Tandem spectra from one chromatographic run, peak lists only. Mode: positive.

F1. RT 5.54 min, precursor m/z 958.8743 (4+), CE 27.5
mz:
309.2796 310.2822 327.2036 371.2294 553.2405 739.3740 2812.0657
norm. int.:
100 21 5 5 4 4 5

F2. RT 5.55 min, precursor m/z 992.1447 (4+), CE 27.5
mz:
283.1756 309.2792 310.2834 371.2272 434.2636 550.4647 861.0556 864.9962 1655.6923 2787.1865 3187.7454 3539.7446
norm. int.:
5 100 25 8 5 6 6 5 6 6 7 7

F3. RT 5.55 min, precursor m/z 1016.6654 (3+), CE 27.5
mz:
307.2645 309.2794 310.2832 337.9732 395.9055 401.6872 421.3396 531.2795 997.5710 1321.6581
norm. int.:
28 100 22 17 18 17 17 20 26 23

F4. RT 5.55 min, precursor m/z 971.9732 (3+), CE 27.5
mz:
246.4644 284.7288 307.2648 309.2798 344.3426 855.5621 1190.5367 1638.5992 1639.0903 2175.5027 2491.4751
norm. int.:
12 12 22 100 13 18 20 20 19 19 24

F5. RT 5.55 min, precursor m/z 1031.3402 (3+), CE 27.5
mz:
220.5490 241.3334 250.1445 250.7685 307.2634 309.2796 310.2817 710.7673 1147.3058 1424.4783 1464.1028
norm. int.:
16 14 16 17 17 100 29 22 23 24 24

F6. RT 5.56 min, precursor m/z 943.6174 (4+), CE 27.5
mz:
283.1783 307.2651 309.2797 310.2820 415.0061 487.6198 886.5906 1595.4323 2914.6487
norm. int.:
12 11 100 23 9 9 12 12 15

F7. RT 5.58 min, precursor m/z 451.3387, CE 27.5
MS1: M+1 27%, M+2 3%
mz:
51.0079 90.8773 91.9494 159.8324 216.0462 240.1080 257.2096 451.3407
norm. int.:
3 3 14 3 3 4 6 100

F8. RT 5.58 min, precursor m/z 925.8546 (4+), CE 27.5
mz:
309.2796 309.3141 310.2828 327.2036 346.4662 371.2296 508.6089 515.5146 2032.1598 2657.3210 2674.7402
norm. int.:
100 8 22 6 5 5 5 5 6 6 7

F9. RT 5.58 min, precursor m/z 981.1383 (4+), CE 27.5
mz:
309.2794 310.2834 424.4573 1644.6268
norm. int.:
100 20 4 7

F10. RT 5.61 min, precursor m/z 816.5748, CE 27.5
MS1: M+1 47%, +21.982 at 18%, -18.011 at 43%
mz:
89.0601 91.9490 133.0866 184.0739 309.2791
norm. int.:
10 10 6 100 7

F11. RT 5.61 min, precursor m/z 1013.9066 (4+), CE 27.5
mz:
282.2389 309.2793 310.2840 1803.6921 2341.8552 3249.4294
norm. int.:
6 100 18 10 10 14

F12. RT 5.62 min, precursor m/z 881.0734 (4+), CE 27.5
mz:
253.4798 309.2794 310.2847 326.3016 657.6578 874.7002 1244.5280 1367.0865 1698.8365 1801.1559 2153.2349 2615.1873
norm. int.:
8 100 17 9 13 12 15 13 14 14 14 15

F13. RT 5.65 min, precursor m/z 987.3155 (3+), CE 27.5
mz:
206.7881 268.0440 297.4879 307.2646 309.2797 358.6862 417.1930 459.8564 531.0806 680.2606 722.2487 1204.6764 1960.1053
norm. int.:
12 12 11 31 100 14 16 16 15 15 15 20 20

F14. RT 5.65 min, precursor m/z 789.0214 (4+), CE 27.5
mz:
264.4637 268.1956 269.6558 275.4378 283.2644 309.2801 310.2848 427.2243 526.0270 670.6938 689.9857
norm. int.:
8 9 11 10 12 100 14 10 12 16 12

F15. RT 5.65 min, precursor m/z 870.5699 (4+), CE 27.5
mz:
242.4959 283.2651 284.7281 296.6372 309.2789 310.2824 508.5352 537.3711 652.3965 970.4888 1612.9447
norm. int.:
9 9 9 8 100 17 11 9 13 12 15

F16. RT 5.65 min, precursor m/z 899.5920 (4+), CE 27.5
mz:
257.4431 309.2797 310.2839 635.7807 638.6923
norm. int.:
5 100 22 8 6

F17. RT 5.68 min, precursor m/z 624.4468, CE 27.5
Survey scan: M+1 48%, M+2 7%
mz:
91.9519 94.0944 104.1331 165.0913 249.0676
norm. int.:
100 29 27 85 36

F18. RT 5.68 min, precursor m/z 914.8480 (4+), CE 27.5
mz:
283.1744 283.2633 307.2681 309.2792 310.2827 327.2010 508.4753 660.6141 662.0193 1235.5505 1591.2917 2010.1781 2426.8704 3214.8804
norm. int.:
5 5 4 100 21 8 6 5 5 6 9 8 6 9

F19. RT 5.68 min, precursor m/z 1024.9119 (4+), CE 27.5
mz:
309.2794 310.2836 508.5419 550.1155 612.7349 929.1569 1155.9666 1591.2721 1936.8942
norm. int.:
100 16 24 15 14 18 17 18 20

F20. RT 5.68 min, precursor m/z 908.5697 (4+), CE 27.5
mz:
283.2631 309.2787 310.2834 361.8935 387.3003 417.3304 474.7772 518.5911 567.5816 1357.7007 2412.8662 2861.4106
norm. int.:
12 100 14 11 11 13 12 13 16 17 19 24

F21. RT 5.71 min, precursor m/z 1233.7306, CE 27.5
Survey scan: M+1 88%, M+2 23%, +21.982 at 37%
mz:
88.9789 91.9477 91.9541 96.9269 102.8830 126.0555 186.0768 191.8456 204.0874 285.9451 883.3231 961.4681 1024.9418
norm. int.:
24 55 100 25 25 34 83 26 100 24 27 28 28

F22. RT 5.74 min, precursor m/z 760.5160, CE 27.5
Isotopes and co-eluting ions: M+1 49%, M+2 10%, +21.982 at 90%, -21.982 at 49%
mz:
148.0044 184.0741 395.2571 484.2507 502.2617
norm. int.:
100 6 5 4 20

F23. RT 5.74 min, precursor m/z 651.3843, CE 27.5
mz:
184.0740 185.0775
norm. int.:
100 18

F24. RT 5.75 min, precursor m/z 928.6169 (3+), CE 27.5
mz:
248.7650 307.2641 309.2795 310.2824 320.4437 663.9893 995.4589
norm. int.:
9 14 100 13 11 14 11

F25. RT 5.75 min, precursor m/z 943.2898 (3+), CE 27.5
mz:
307.2660 309.2791 310.2818 329.6210 407.4821 417.2032 433.6917 483.6118 494.4940 870.5352 1598.3303 1758.3596 1904.8334 2185.2131
norm. int.:
14 100 17 7 8 7 7 7 7 9 12 10 11 12

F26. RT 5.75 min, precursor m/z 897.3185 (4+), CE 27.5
mz:
281.3947 283.2618 295.9319 303.5555 309.2795 447.6243 536.7787 584.6599 787.9825 798.1416 1012.0266 3277.4810
norm. int.:
16 25 15 16 100 20 19 19 23 24 23 29

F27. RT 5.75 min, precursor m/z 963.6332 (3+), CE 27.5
mz:
230.3137 283.2637 309.2801 310.2823 368.4704 383.3442 782.4975 783.5093 840.9069 955.6934 1261.0255 1814.4272 1936.1144 2474.2471
norm. int.:
15 40 100 28 24 17 23 93 20 22 22 23 26 30

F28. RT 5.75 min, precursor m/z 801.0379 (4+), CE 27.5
mz:
257.1298 309.2797 310.2827 556.9585 664.1099 782.5723 1618.3571
norm. int.:
6 100 31 8 7 14 10

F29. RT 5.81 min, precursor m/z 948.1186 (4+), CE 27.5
mz:
283.1779 296.9196 309.2794 310.2833 327.2023 690.3339 779.8011 881.1827 1002.4077 1498.7395
norm. int.:
13 7 100 29 10 10 10 10 9 9

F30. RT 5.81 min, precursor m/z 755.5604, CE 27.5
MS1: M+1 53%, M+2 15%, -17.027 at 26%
mz:
89.0601 91.9488 91.9537 204.1073 244.1505 303.1558 309.2814 704.5976
norm. int.:
100 47 65 31 32 34 34 37

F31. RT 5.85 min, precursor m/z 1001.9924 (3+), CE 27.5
mz:
309.2794 310.2834 492.6461 668.2683 783.5053 1808.2640
norm. int.:
100 12 8 9 22 10

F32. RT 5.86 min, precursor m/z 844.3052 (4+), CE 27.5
mz:
272.2827 309.2802 310.2837 508.3987 560.5330 661.4811 785.4728 1267.9689 1455.4197 1688.4304 1769.2623 2322.6206
norm. int.:
6 100 15 8 6 31 32 7 8 10 9 9

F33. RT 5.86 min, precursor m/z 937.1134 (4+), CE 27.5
mz:
273.8847 298.4500 309.2796 310.2837 658.9468 928.1617 3067.4346
norm. int.:
6 5 100 20 6 8 9

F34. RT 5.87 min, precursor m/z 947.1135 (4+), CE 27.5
mz:
265.1058 302.9591 309.2803 310.2822 688.8082 1948.6992 2885.4167
norm. int.:
9 10 100 18 13 14 16

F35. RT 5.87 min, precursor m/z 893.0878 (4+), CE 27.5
mz:
261.3857 283.2639 309.2797 310.2843 347.0332 482.7346 543.5066 579.6778 2412.4802 2688.0127
norm. int.:
7 10 100 25 7 10 8 10 12 13

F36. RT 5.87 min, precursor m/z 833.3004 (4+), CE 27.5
mz:
309.2797 310.2836 311.2883 508.4620 545.3695 601.6207 704.7796 751.9026 920.4653 1104.4628 1118.2264 1651.3937 1667.2277 3218.1880
norm. int.:
100 13 5 6 5 5 5 5 6 7 6 5 6 8

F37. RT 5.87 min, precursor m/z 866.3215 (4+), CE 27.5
mz:
309.2796 310.2848 672.4534 699.5785 739.4905 784.5045 798.5750 1009.1857 1202.8407 1284.2345 1595.0958 1595.4773 2924.3740 3240.1282
norm. int.:
100 12 6 6 7 11 10 7 8 8 9 10 9 9

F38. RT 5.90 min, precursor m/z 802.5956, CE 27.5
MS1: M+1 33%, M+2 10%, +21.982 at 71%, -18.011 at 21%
mz:
86.0969 89.0600 91.9509 133.0865 184.0740 309.2803
norm. int.:
5 7 14 6 100 7

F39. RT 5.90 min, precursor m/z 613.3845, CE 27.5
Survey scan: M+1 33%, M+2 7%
mz:
91.9516 146.9823 194.1983 212.1691 364.2276 467.4103 489.3910 524.2379 530.9425 536.2015
norm. int.:
67 100 19 16 16 27 19 16 16 17

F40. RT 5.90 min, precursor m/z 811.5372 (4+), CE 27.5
mz:
309.2794 310.2830 331.1291 351.5018 451.7535 628.5298
norm. int.:
100 24 4 6 5 10

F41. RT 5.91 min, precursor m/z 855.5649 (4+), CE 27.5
mz:
309.2800 310.2834 412.7606 417.3170 531.9406 762.0632 845.6962 976.7468 1311.5006 1798.3209
norm. int.:
100 22 4 5 5 5 5 6 6 6

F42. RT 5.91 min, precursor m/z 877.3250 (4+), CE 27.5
mz:
243.6630 289.3140 309.2795 310.2840 507.2805 636.9823 1766.7142
norm. int.:
8 6 100 16 7 7 10

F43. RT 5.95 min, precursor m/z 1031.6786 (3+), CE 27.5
mz:
246.2607 285.1750 294.0328 309.2797 310.2837 975.9456 1730.6060 2113.1284 2441.1018 3052.9609
norm. int.:
6 6 7 100 18 8 12 10 9 10

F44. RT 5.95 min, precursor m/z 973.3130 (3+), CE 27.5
mz:
210.4352 244.8387 250.6029 309.2791 310.2836 336.6789 508.3676 1092.8494 1157.5084 1600.3374 1960.4301 1964.3322 2804.6577
norm. int.:
5 5 6 100 25 6 10 8 8 11 9 10 10

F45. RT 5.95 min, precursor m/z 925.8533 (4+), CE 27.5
mz:
305.5390 309.2790 310.2820 372.4624 436.7993 688.3218 1819.1283 2799.3293
norm. int.:
9 100 25 9 9 10 11 14

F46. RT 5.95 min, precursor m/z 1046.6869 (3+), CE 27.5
mz:
302.7367 309.2797 310.2839 1179.1425 1215.6267 1223.8838 2325.4741
norm. int.:
7 100 18 9 11 10 10

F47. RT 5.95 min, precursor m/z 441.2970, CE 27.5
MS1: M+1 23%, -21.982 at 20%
mz:
58.0827 91.9501 91.9550 103.1004 207.0109 441.2972
norm. int.:
11 35 15 15 13 100

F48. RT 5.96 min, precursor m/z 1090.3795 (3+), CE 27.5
mz:
281.1978 309.2793 363.0308 513.3207 674.7104 2221.7468
norm. int.:
16 100 21 21 25 29

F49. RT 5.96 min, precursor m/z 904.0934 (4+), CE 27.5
mz:
249.2098 258.4720 309.2797 310.2840 323.7721 508.3759 734.7612 772.9821 2463.6494
norm. int.:
9 10 100 28 10 13 11 13 15

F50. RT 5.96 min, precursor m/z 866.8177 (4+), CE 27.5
mz:
266.5067 309.2796 310.2829 312.1890 324.8655 411.9347 643.2218 702.6354 1594.6193 1727.7444 2009.7692 2945.2903
norm. int.:
4 100 17 5 6 5 7 8 7 8 7 8

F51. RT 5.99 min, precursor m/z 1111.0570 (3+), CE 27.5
mz:
230.8018 244.8044 249.5705 309.2797 316.0823 416.6824 462.6483 699.2599 1996.8260 2070.1655 3108.7175
norm. int.:
31 30 31 100 34 36 33 34 43 50 60

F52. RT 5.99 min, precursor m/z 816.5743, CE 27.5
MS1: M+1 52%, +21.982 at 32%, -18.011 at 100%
mz:
86.0964 89.0599 91.9510 133.0864 184.0740 309.2798 565.4236 608.8490
norm. int.:
4 11 12 6 100 8 5 4

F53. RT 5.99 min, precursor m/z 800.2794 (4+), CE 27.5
mz:
251.6087 283.2656 309.2798 310.2834 318.1804 519.5127 551.9001 670.2405 708.8677 782.5797 967.7526 1235.8369 1595.2524
norm. int.:
4 7 100 14 5 4 5 5 5 5 5 5 7

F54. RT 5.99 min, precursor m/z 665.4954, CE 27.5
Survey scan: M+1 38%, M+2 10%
mz:
73.9441 91.9524 398.0753 400.0323 409.2563 502.5282 665.4991
norm. int.:
8 30 6 6 13 7 100

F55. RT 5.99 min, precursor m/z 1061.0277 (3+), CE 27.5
mz:
248.2945 309.2799 310.2835 405.6633 438.8672 805.2614 1729.9003 2034.3473
norm. int.:
7 100 14 8 9 10 12 13

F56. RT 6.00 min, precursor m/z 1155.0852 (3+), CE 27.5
mz:
293.9323 309.2799 310.2831 472.8279 508.3210 557.7362 1533.9309 1848.6198 2001.5830 2601.3157 2915.3743
norm. int.:
28 100 29 28 42 29 38 37 36 36 43

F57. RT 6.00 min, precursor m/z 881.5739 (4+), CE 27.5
mz:
309.2794 310.2832 333.5616 368.2974 427.2033 508.3445 958.5129 1274.9310 1812.2073 1828.6178 2185.4409 2197.1355 2696.6599 3054.0244
norm. int.:
100 25 12 12 16 17 16 16 19 21 18 19 21 21

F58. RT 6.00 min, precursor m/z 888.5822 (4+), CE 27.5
mz:
274.9016 309.2789 310.2818 374.3094 508.4668 538.6000 1082.1954 1430.6078 2156.3042 3378.6125
norm. int.:
9 100 13 10 12 11 13 14 16 18

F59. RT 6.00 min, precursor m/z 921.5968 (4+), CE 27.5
mz:
309.2794 310.2832 362.8933 504.2364 551.7884 2940.2114
norm. int.:
100 22 23 31 26 36

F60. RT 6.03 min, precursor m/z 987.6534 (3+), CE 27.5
mz:
309.2798 310.2837 433.4164 571.8157 1122.0654 1443.0366 2121.4614
norm. int.:
100 23 5 5 7 6 7

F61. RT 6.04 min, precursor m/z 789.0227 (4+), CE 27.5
mz:
237.1459 273.4744 283.1769 309.2800 310.2843 482.5459 1874.5577 2799.7639
norm. int.:
6 7 6 100 15 8 10 12

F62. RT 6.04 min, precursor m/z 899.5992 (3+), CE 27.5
mz:
187.5723 210.6444 250.6671 307.2628 309.2794 310.2821 693.7141 774.7725 1587.3334
norm. int.:
6 7 7 10 100 17 9 10 12

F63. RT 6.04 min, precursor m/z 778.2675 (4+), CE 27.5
mz:
222.6868 259.5041 292.3534 309.2800 310.2841 409.9751 507.9187 819.4186 1198.4628 2956.6926
norm. int.:
6 6 7 100 23 8 9 12 11 11

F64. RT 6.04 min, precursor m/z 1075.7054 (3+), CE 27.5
mz:
309.2804 394.2819 736.8807 1488.5789
norm. int.:
100 15 17 23

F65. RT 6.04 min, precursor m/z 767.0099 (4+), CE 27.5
mz:
283.2645 309.2795 310.2826 314.6405 366.4620 538.1632 609.9694 640.4062 699.4807 1227.8868
norm. int.:
15 100 16 9 10 10 10 19 26 12

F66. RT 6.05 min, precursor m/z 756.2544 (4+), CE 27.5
mz:
309.2800 311.2900 556.2111 967.8694 1002.6844 1685.2535 2720.5566
norm. int.:
100 12 12 14 15 15 17

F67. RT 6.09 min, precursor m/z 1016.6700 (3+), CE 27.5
mz:
309.2798 309.3151 310.2837 871.0298 2961.0239
norm. int.:
100 7 19 5 6

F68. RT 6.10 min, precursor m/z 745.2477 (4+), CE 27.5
mz:
283.2673 290.9920 309.2799 345.5797 1982.8895
norm. int.:
23 15 100 18 27

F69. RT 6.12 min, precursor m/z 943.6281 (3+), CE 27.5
mz:
282.1900 309.2797 310.2837 360.6899 611.5452 635.1885 1836.8369 2342.0376
norm. int.:
4 100 16 5 5 5 6 7

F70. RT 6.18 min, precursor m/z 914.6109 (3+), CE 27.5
mz:
264.5005 283.1765 296.2433 299.8923 309.2798 310.2829 346.1919 492.8833 1007.0583 1681.1415
norm. int.:
6 8 7 6 100 15 6 7 9 10

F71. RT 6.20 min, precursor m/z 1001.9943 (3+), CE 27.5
mz:
309.2797 309.3148 310.2834 415.2582 1298.1008
norm. int.:
100 5 15 5 5

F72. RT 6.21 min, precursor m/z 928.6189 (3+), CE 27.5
mz:
265.0075 309.2798 310.2845 408.7959 467.2990 796.1725 2061.3875
norm. int.:
5 100 18 5 6 6 9

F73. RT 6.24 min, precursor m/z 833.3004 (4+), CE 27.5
mz:
291.0706 309.2816 377.5811 427.7186 441.4868 1261.8248 2152.7368 3299.4766
norm. int.:
18 100 14 15 14 20 25 22

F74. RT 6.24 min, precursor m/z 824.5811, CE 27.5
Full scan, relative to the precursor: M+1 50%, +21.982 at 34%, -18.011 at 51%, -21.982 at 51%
mz:
86.0967 89.0599 91.9515 133.0864 181.8576 184.0740 203.1477 320.9731 323.3267 430.2889 543.7797 553.0654 586.4378 604.9243
norm. int.:
6 5 24 5 5 100 5 5 6 6 6 6 6 6

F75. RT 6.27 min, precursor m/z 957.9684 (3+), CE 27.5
mz:
309.2796 310.2839 1723.1531
norm. int.:
100 17 4

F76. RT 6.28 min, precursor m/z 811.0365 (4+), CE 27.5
mz:
264.4182 265.2553 293.0168 309.2791 310.2837 416.2809 601.7745 851.1560 1469.7863 1526.5886 2050.9241 2575.5884
norm. int.:
10 10 8 100 19 9 12 12 14 13 15 17

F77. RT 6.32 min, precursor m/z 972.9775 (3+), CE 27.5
mz:
309.2799 310.2827 798.7184 2087.2109 2634.4531
norm. int.:
100 15 4 5 4

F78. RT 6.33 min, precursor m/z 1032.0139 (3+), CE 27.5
mz:
248.9456 309.2797 310.2838 397.7871 424.8074 431.1678 450.1734 674.1300
norm. int.:
6 100 18 7 8 9 7 9

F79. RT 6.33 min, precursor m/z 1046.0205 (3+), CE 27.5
mz:
226.2559 309.2802 361.3885 698.0034 1927.5238 2487.3960
norm. int.:
8 100 10 12 14 14

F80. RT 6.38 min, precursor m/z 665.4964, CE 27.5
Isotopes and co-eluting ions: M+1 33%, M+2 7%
mz:
64.0041 91.9496 184.0740 185.0773 409.2541 465.1668 665.5049
norm. int.:
5 18 100 14 8 7 32

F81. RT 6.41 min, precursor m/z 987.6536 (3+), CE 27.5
mz:
309.2795 310.2827 415.2571 584.6844 670.4520 1154.3556 1507.0040 2149.0967
norm. int.:
100 14 4 4 5 6 6 5

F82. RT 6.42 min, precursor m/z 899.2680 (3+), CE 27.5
mz:
273.8517 280.1584 309.2794 310.2841 367.5154 518.4376 597.3105 684.2104 732.0553 779.2516 854.5309 1152.0305 2193.4453 2301.0100
norm. int.:
7 7 100 22 7 7 8 8 8 7 8 9 9 10

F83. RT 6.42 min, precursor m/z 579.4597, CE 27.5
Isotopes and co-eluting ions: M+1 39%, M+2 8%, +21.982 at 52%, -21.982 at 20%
mz:
91.9494 91.9546 100.9724 129.1008 333.0127 579.4617
norm. int.:
19 12 7 7 7 100

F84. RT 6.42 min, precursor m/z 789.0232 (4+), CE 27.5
mz:
224.1750 266.9670 309.2803 310.2846 322.6932 424.3128 434.1077 526.6053 575.3735 907.7705 1333.9457
norm. int.:
22 24 100 38 25 30 28 34 27 35 34

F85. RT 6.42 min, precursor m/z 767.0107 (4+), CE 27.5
mz:
213.7258 309.2790 565.3319 938.6142 973.0035 1051.7469 1501.9332
norm. int.:
14 100 18 18 19 20 21

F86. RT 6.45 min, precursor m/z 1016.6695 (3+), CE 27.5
mz:
293.3803 309.2799 310.2838 342.4589 521.4609 575.7150 577.0092 577.2902 642.0165 1150.1118 1301.0236 1322.2841
norm. int.:
7 100 13 8 7 10 8 9 9 10 10 11

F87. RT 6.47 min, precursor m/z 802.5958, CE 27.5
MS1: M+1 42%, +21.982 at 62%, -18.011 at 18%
mz:
91.9504 184.0740
norm. int.:
4 100

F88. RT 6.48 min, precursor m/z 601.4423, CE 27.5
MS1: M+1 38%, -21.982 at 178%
mz:
57.0388 86.0111 91.9518 108.0697 120.0613 217.2133 601.4423
norm. int.:
5 6 29 6 6 5 100

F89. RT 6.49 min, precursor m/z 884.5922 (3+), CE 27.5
mz:
213.6739 223.6381 244.0855 250.4919 309.2794 310.2843 398.6017 744.2088 779.1075 875.9964 1036.9390
norm. int.:
6 6 6 6 100 17 6 9 9 8 9

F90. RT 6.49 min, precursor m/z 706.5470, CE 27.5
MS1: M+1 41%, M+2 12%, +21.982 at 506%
mz:
56.8912 91.9505 172.8722 184.0742 260.7641 278.3264 414.7570 566.1749 607.5546
norm. int.:
10 65 16 100 16 13 14 13 17

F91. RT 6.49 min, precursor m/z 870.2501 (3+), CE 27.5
mz:
187.3847 237.5010 309.2792 310.2839 316.1346 411.3557 459.4942 508.3212 566.3635 597.7323 604.4160 686.6154 1149.7051 1382.4022
norm. int.:
11 15 100 14 12 13 14 18 16 18 14 39 16 19

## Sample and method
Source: Mus musculus
Mass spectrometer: Thermo Q Exactive Orbitrap
Medium: linoleic acid-enriched diet
Material: blood plasma
Treatment: dimethyl fumarate
This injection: diet: LA; sample source: Plasma; chromatography: Reversed phase; Thermo Acclaim C30 (150 x 2.1mm,3um)
Study: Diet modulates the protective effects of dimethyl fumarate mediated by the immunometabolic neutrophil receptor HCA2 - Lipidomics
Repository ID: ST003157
